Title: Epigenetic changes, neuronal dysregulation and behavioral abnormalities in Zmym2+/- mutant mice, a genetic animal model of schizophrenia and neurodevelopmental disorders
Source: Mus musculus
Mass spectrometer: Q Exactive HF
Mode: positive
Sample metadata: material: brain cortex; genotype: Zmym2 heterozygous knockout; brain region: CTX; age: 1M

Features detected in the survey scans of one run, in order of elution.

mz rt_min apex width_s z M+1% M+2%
380.337 2.44 1.3e6 2 1 19 -
326.305 2.44 1.0e6 2 1 20 -
272.222 2.44 7.3e5 2 1 16 -
242.211 2.44 6.0e5 2 1 17 -
250.178 2.44 5.4e5 2 1 14 9
336.326 2.44 5.1e5 2 1 25 -
254.211 2.44 4.5e5 2 1 22 -
324.289 2.44 4.2e5 2 1 22 -
328.321 2.44 4.1e5 2 1 21 -
363.310 2.44 3.3e5 2 1 25 -
184.170 2.44 2.9e5 2 - - -
258.206 2.44 2.9e5 2 1 19 -
483.416 2.44 2.8e5 2 1 32 -
198.185 2.45 2.5e6 7 - - -
273.254 2.45 2.0e6 2 1 16 -
200.165 2.45 1.6e6 1 - - -
240.196 2.45 1.2e6 2 1 15 -
125.071 2.45 9.6e5 2 - - -
300.289 2.45 9.1e5 2 1 18 -
230.175 2.45 7.3e5 1 - - -
258.243 2.45 6.1e5 2 1 15 8
266.172 2.45 4.7e5 2 1 18 -
109.101 2.45 4.2e5 2 1 9 -
232.170 2.45 4.2e5 2 1 17 -
452.394 2.45 3.3e5 3 1 27 -
298.274 2.45 3.1e5 2 1 15 -
197.154 2.45 2.7e5 2 1 14 -
259.238 2.45 2.6e5 3 1 18 -
208.170 2.45 2.6e5 2 1 19 -
179.143 2.45 2.5e5 2 1 11 -
466.410 2.45 3.5e5 2 1 32 -
123.092 2.46 6.1e5 4 1 10 7
74.097 2.46 5.7e5 32 1 6 -
198.185 2.46 2.7e6 2 - - -
200.165 2.46 2.0e6 2 1 11 -
438.379 2.46 1.9e6 3 1 24 4
289.248 2.46 9.1e5 2 1 15 -
224.186 2.46 2.5e5 3 - - -
212.165 2.47 1.9e6 3 1 14 -
207.159 2.47 1.1e6 3 1 11 22
218.154 2.47 3.6e5 2 1 17 -
243.207 2.47 2.7e5 4 - - -
230.175 2.47 1.7e6 2 1 14 -
166.098 2.47 1.0e6 33 - - -
279.093 2.47 2.7e5 2 1 23 -
424.363 2.48 2.0e6 6 1 23 -
123.092 2.48 6.2e5 29 - - -
125.091 2.48 5.6e5 22 1 5 -
186.149 2.49 3.4e5 14 1 14 -
100.076 2.51 2.2e6 2 - - -
125.071 2.51 1.1e6 4 - - -
196.170 2.51 1.0e6 3 - - -
172.133 2.52 1.5e6 2 - - -
198.149 2.52 1.0e6 5 1 11 -
216.159 2.52 7.5e5 5 1 13 -
144.982 2.54 3.9e5 32 - - -
214.180 2.55 6.9e5 6 - - -
125.071 2.56 1.0e6 7 - - -
196.170 2.56 1.1e6 3 - - -
100.076 2.57 2.2e6 4 - - -
198.185 2.57 1.9e6 3 - - -
155.107 2.57 7.3e5 8 - - -
109.101 2.57 5.7e5 9 1 8 -
368.082 2.57 3.7e5 9 - - -
192.050 2.59 3.0e5 8 - - -
184.133 2.60 2.6e5 8 - - -
282.082 2.61 3.6e5 6 - - -
100.076 2.61 1.8e6 1 - - -
198.185 2.63 1.8e6 4 - - -
100.076 2.65 2.0e6 2 - - -
198.185 2.65 1.9e6 1 - - -
196.170 2.65 1.1e6 5 - - -
170.118 2.65 1.8e6 3 - - -
288.253 2.66 1.6e6 7 1 18 -
228.196 2.66 1.5e6 2 - - -
125.071 2.66 9.4e5 2 - - -
216.196 2.67 1.2e6 8 1 13 -
170.118 2.68 2.2e6 2 - - -
100.076 2.69 1.8e6 1 - - -
228.196 2.70 1.1e6 1 - - -
125.071 2.70 8.9e5 1 - - -
100.076 2.70 2.1e6 6 - - -
198.185 2.71 1.9e6 6 - - -
196.170 2.71 1.1e6 2 - - -
170.118 2.72 2.4e6 6 1 9 -
196.170 2.72 1.1e6 4 - - -
188.128 2.72 1.1e6 10 1 9 -
158.118 2.72 2.6e5 16 - - -
125.071 2.75 9.3e5 3 - - -
251.185 2.75 5.4e5 15 - - -
100.076 2.77 2.0e6 2 - - -
113.035 2.77 6.7e5 5 - - -
125.071 2.79 9.8e5 3 - - -
113.035 2.79 7.6e5 6 1 4 -
482.405 2.79 7.1e5 13 1 28 5
172.133 2.79 7.0e5 6 - - -
469.393 2.79 2.8e5 16 - - -
198.185 2.81 1.8e6 2 - - -
196.170 2.81 1.1e6 3 - - -
196.170 2.83 1.1e6 4 - - -
468.389 2.84 1.1e6 16 - - -
198.185 2.85 1.9e6 4 - - -
100.076 2.85 2.2e6 6 - - -
156.102 2.85 2.7e5 14 1 10 -
100.076 2.88 2.2e6 1 - - -
193.144 2.88 5.5e5 14 - - -
125.071 2.88 1.0e6 4 - - -
221.121 2.91 5.6e5 9 - - -
114.066 2.92 2.8e5 2 - - -
196.170 2.95 1.2e6 4 - - -
125.071 2.97 9.9e5 6 - - -
166.098 2.97 7.9e5 8 - - -
221.121 2.97 1.7e6 3 - - -
221.121 2.99 1.9e6 1 - - -
74.097 3.00 3.2e5 4 - - -
100.076 3.02 2.1e6 2 - - -
437.374 3.02 6.8e5 12 1 28 5
126.092 3.02 3.2e5 1 - - -
125.071 3.03 9.6e5 2 - - -
221.121 3.03 2.5e6 2 - - -
198.185 3.03 1.9e6 11 - - -
196.170 3.03 1.2e6 2 - - -
195.088 3.03 4.6e5 2 - - -
202.108 3.04 3.0e5 7 - - -
179.128 3.06 3.8e5 3 - - -
125.071 3.06 1.1e6 2 - - -
123.092 3.06 6.0e5 3 - - -
195.088 3.06 4.6e5 2 - - -
158.027 3.06 2.7e5 27 - - -
100.076 3.07 2.1e6 2 - - -
125.091 3.07 5.7e5 13 - - -
100.076 3.07 2.1e6 1 - - -
196.170 3.09 1.1e6 1 - - -
179.128 3.09 4.9e5 2 - - -
195.088 3.10 4.6e5 2 - - -
220.112 3.10 2.5e5 7 - - -
123.092 3.10 6.0e5 2 - - -
242.100 3.10 3.6e5 22 - - -
113.035 3.11 2.2e6 1 - - -
100.076 3.11 2.2e6 3 - - -
198.185 3.11 1.9e6 2 - - -
196.170 3.11 1.1e6 2 - - -
166.098 3.11 8.1e5 5 - - -
221.121 3.11 2.8e6 3 - - -
202.108 3.11 3.5e5 3 - - -
125.071 3.12 1.0e6 4 - - -
123.092 3.12 6.1e5 1 - - -
74.097 3.12 3.6e5 3 - - -
198.185 3.14 2.0e6 3 - - -
100.076 3.14 2.3e6 3 - - -
196.170 3.14 1.2e6 5 - - -
125.071 3.14 1.1e6 3 - - -
179.128 3.14 7.6e5 4 - - -
237.170 3.14 6.0e5 13 - - -
140.107 3.14 2.7e5 15 - - -
113.035 3.14 3.1e6 3 - - -
299.233 3.14 2.8e5 14 - - -
74.097 3.16 3.1e5 1 - - -
179.128 3.17 8.1e5 2 - - -
237.170 3.17 5.2e5 6 - - -
202.108 3.17 3.6e5 9 1 11 -
114.067 3.17 3.2e5 19 - - -
127.051 3.17 2.7e5 11 - - -
166.098 3.18 7.9e5 3 - - -
728.604 3.19 7.2e5 11 1 48 13
123.092 3.19 6.2e5 2 1 9 2
179.128 3.21 8.9e5 3 - - -
74.097 3.21 3.1e5 2 - - -
221.121 3.22 2.8e6 9 - - -
196.170 3.22 1.1e6 2 - - -
125.071 3.22 1.0e6 3 - - -
74.096 3.23 3.0e5 1 - - -
220.122 3.25 4.3e5 2 - - -
74.097 3.27 3.1e5 3 - - -
125.071 3.27 1.0e6 9 - - -
100.076 3.28 2.4e6 1 - - -
166.098 3.28 8.2e5 21 - - -
123.092 3.28 6.3e5 6 1 8 3
196.170 3.30 1.1e6 6 - - -
100.076 3.32 2.4e6 2 - - -
245.077 3.32 1.6e6 18 - - -
179.128 3.32 7.5e5 7 - - -
202.108 3.32 2.9e5 5 - - -
114.066 3.32 2.9e5 6 - - -
198.185 3.32 1.9e6 9 - - -
123.092 3.34 6.1e5 7 - - -
100.076 3.35 2.3e6 5 - - -
196.170 3.35 1.1e6 6 - - -
195.088 3.35 5.4e5 25 - - -
114.066 3.35 3.1e5 3 - - -
497.132 3.38 3.1e5 8 - - -
100.076 3.40 1.9e6 1 - - -
198.185 3.41 1.8e6 4 - - -
125.071 3.41 1.0e6 2 - - -
318.135 3.43 3.2e5 16 - - -
114.066 3.43 2.6e5 2 - - -
381.311 3.44 3.8e5 18 - - -
196.170 3.45 1.1e6 2 - - -
526.432 3.46 3.4e5 26 - - -
192.069 3.46 2.6e5 4 - - -
100.076 3.49 2.2e6 2 - - -
123.092 3.49 6.2e5 5 - - -
125.071 3.50 1.1e6 5 - - -
512.416 3.50 5.8e5 22 - - -
198.185 3.50 1.8e6 3 - - -
223.154 3.50 1.6e6 9 - - -
196.170 3.50 1.0e6 3 - - -
266.104 3.50 5.3e5 8 1 8 -
245.077 3.54 6.3e5 8 - - -
125.071 3.55 1.1e6 4 - - -
198.185 3.56 1.8e6 4 - - -
123.092 3.56 6.2e5 4 - - -
165.112 3.57 8.8e5 4 - - -
208.064 3.57 2.9e5 14 1 10 5
113.035 3.58 2.5e6 4 - - -
223.154 3.58 1.8e6 8 1 12 -
250.988 3.58 3.7e5 28 - - -
192.069 3.58 3.6e5 12 - - -
100.076 3.59 2.0e6 1 - - -
123.092 3.61 6.1e5 7 - - -
100.076 3.63 2.2e6 2 - - -
165.112 3.63 1.0e6 4 - - -
113.035 3.64 1.4e6 2 - - -
198.185 3.65 1.7e6 2 - - -
257.222 3.65 4.5e5 14 - - -
195.088 3.65 4.9e5 32 - - -
165.112 3.66 1.0e6 2 - - -
196.170 3.66 9.7e5 3 - - -
124.087 3.68 2.8e6 2 - - -
100.076 3.70 2.1e6 4 - - -
100.076 3.72 2.1e6 1 - - -
198.185 3.72 1.7e6 3 - - -
165.112 3.72 1.1e6 8 1 7 -
125.071 3.72 9.9e5 6 - - -
114.092 3.72 6.4e5 14 1 7 -
182.139 3.72 3.0e5 17 - - -
153.041 3.73 2.5e6 2 - - -
159.051 3.73 7.1e5 8 - - -
196.170 3.73 9.5e5 3 - - -
100.076 3.74 2.0e6 1 - - -
125.071 3.74 9.5e5 6 - - -
198.185 3.76 1.7e6 3 - - -
123.092 3.77 6.1e5 7 - - -
100.076 3.78 2.1e6 5 - - -
196.170 3.78 9.6e5 5 - - -
159.051 3.78 7.6e5 6 - - -
198.185 3.80 1.6e6 2 - - -
125.071 3.85 8.9e5 1 - - -
113.035 3.86 8.5e5 2 - - -
247.092 3.86 6.7e5 15 - - -
100.076 3.86 2.3e6 2 - - -
310.147 3.86 9.2e5 9 - - -
115.050 3.86 5.8e5 15 1 5 -
338.050 3.86 4.4e5 12 - - -
123.080 3.86 2.7e5 2 - - -
293.121 3.86 2.7e5 8 1 10 -
209.138 3.87 5.3e5 2 - - -
132.102 3.87 2.9e5 112 - - -
210.114 3.88 1.6e6 4 - - -
414.121 3.88 7.0e5 8 1 12 -
209.118 3.88 4.7e5 5 - - -
207.102 3.88 2.8e5 5 - - -
709.072 3.88 2.8e5 10 - - -
314.088 3.88 2.4e6 5 1 6 3
308.132 3.88 1.1e6 9 - - -
313.091 3.88 1.1e6 6 - - -
713.066 3.88 6.5e5 10 - - -
413.125 3.88 6.2e5 6 - - -
309.151 3.88 5.4e5 8 1 11 19
307.135 3.88 5.2e5 10 1 11 -
340.047 3.88 3.6e5 11 - - -
123.029 3.88 3.5e5 1 - - -
399.347 3.88 3.1e5 6 - - -
159.051 3.88 2.9e5 1 - - -
444.056 3.88 2.6e5 10 - - -
715.063 3.88 4.7e5 10 - - -
275.106 3.88 3.6e5 11 - - -
446.054 3.88 3.0e5 10 - - -
711.069 3.89 5.3e5 8 - - -
206.102 3.89 5.1e5 7 - - -
193.088 3.89 9.6e5 5 1 6 -
208.099 3.89 9.4e5 3 1 9 -
79.042 3.89 3.6e5 2 - - -
717.060 3.89 3.2e5 8 - - -
570.457 3.89 2.9e5 14 - - -
210.114 3.90 1.2e6 2 1 8 -
209.138 3.92 1.4e6 3 - - -
154.038 3.92 2.8e5 5 - - -
266.104 3.92 2.8e5 6 - - -
176.055 3.92 2.7e5 6 - - -
80.049 3.92 6.5e5 4 - - -
100.076 3.93 2.1e6 2 - - -
123.080 3.94 1.1e6 2 - - -
209.138 3.95 2.0e6 2 - - -
119.061 3.95 3.3e5 9 - - -
196.170 3.95 1.1e6 8 - - -
151.097 3.95 2.7e6 2 - - -
80.049 3.95 7.4e5 2 - - -
631.123 3.96 7.9e5 5 - - -
370.306 3.97 5.5e5 6 1 25 -
175.023 3.97 3.7e5 6 - - -
196.170 3.98 1.2e6 6 - - -
209.138 3.98 2.4e6 4 - - -
556.442 3.98 5.2e5 11 - - -
79.042 3.99 9.5e5 7 - - -
80.049 3.99 9.1e5 4 - - -
100.076 4.00 2.3e6 6 - - -
123.443 4.00 2.9e5 11 - - -
78.034 4.01 2.8e5 4 - - -
79.042 4.02 8.2e5 3 - - -
114.066 4.02 3.7e5 45 - - -
168.123 4.03 1.7e6 3 - - -
149.074 4.03 3.7e5 9 - - -
279.137 4.04 2.9e5 13 - - -
209.138 4.05 2.7e6 2 1 11 -
168.123 4.06 1.6e6 2 1 9 3
158.081 4.06 1.1e6 2 - - -
133.086 4.06 5.8e5 11 - - -
345.238 4.06 3.2e5 10 1 25 -
250.093 4.07 8.6e5 2 - - -
89.060 4.07 7.8e5 8 - - -
209.138 4.08 2.6e6 4 - - -
168.123 4.08 1.7e6 2 - - -
100.076 4.09 2.4e6 5 - - -
198.185 4.09 2.0e6 17 - - -
311.233 4.09 4.5e5 8 - - -
196.155 4.10 2.7e5 8 - - -
158.081 4.10 1.5e6 2 1 13 -
140.107 4.10 3.6e5 54 - - -
173.079 4.11 4.7e5 8 1 7 -
124.053 4.12 5.8e5 2 - - -
100.076 4.13 2.2e6 1 - - -
158.081 4.13 1.6e6 6 1 7 2
196.170 4.14 1.1e6 4 - - -
139.050 4.14 4.2e5 2 - - -
86.060 4.14 4.1e5 6 - - -
100.076 4.15 2.3e6 4 - - -
158.027 4.15 3.3e5 49 - - -
124.053 4.16 4.1e5 3 - - -
121.040 4.16 3.3e5 2 - - -
168.123 4.17 6.3e5 2 - - -
250.093 4.17 1.6e6 9 1 11 -
191.049 4.17 5.3e5 7 - - -
86.060 4.17 5.2e5 13 - - -
198.185 4.19 1.9e6 5 1 1 -
284.207 4.19 3.2e5 11 1 15 -
100.076 4.19 2.2e6 2 - - -
125.071 4.19 2.0e6 4 - - -
195.088 4.19 4.2e5 15 - - -
140.107 4.19 3.6e5 5 - - -
155.082 4.19 3.2e5 25 - - -
207.124 4.19 2.6e5 17 1 16 -
121.040 4.20 4.6e5 2 - - -
100.076 4.21 2.2e6 1 - - -
158.081 4.21 4.9e5 1 - - -
114.066 4.21 2.9e5 2 - - -
125.071 4.21 1.9e6 2 1 7 -
196.170 4.21 1.2e6 5 - - -
267.180 4.21 7.4e5 11 1 16 -
139.050 4.22 1.3e6 8 1 7 -
121.040 4.22 4.9e5 1 - - -
600.468 4.22 2.9e5 8 1 37 -
158.081 4.22 3.4e5 3 - - -
151.097 4.22 7.4e5 3 - - -
123.092 4.22 5.6e5 14 - - -
144.066 4.22 2.8e5 6 - - -
125.071 4.23 1.9e6 2 - - -
100.076 4.25 2.3e6 2 - - -
198.185 4.25 1.9e6 3 - - -
121.040 4.25 4.1e5 1 - - -
114.066 4.25 3.2e5 3 - - -
158.027 4.26 3.3e5 3 - - -
141.999 4.26 2.7e5 5 - - -
148.060 4.26 2.6e5 6 - - -
100.076 4.26 2.4e6 3 - - -
124.059 4.26 2.0e6 2 - - -
125.071 4.26 2.0e6 2 - - -
196.170 4.26 1.1e6 2 - - -
223.988 4.26 5.2e5 44 - - -
204.087 4.26 4.0e5 7 - - -
144.066 4.26 3.3e5 2 - - -
145.170 4.26 2.9e5 42 - - -
166.098 4.26 1.6e6 12 1 10 -
104.071 4.26 3.1e5 3 1 6 -
195.123 4.27 8.1e5 1 - - -
134.045 4.27 6.2e5 1 - - -
158.045 4.27 6.0e5 1 - - -
191.049 4.27 4.1e5 2 - - -
226.069 4.27 3.0e5 4 1 10 -
151.097 4.28 3.6e5 2 - - -
124.059 4.29 1.2e6 2 - - -
198.185 4.29 1.8e6 2 - - -
196.170 4.29 1.1e6 2 - - -
177.059 4.29 7.7e5 1 - - -
144.066 4.29 3.4e5 5 - - -
116.034 4.29 2.6e5 1 - - -
130.050 4.31 1.8e6 1 - - -
124.059 4.32 9.1e5 1 - - -
198.185 4.33 1.9e6 5 - - -
361.273 4.33 9.6e5 3 - - -
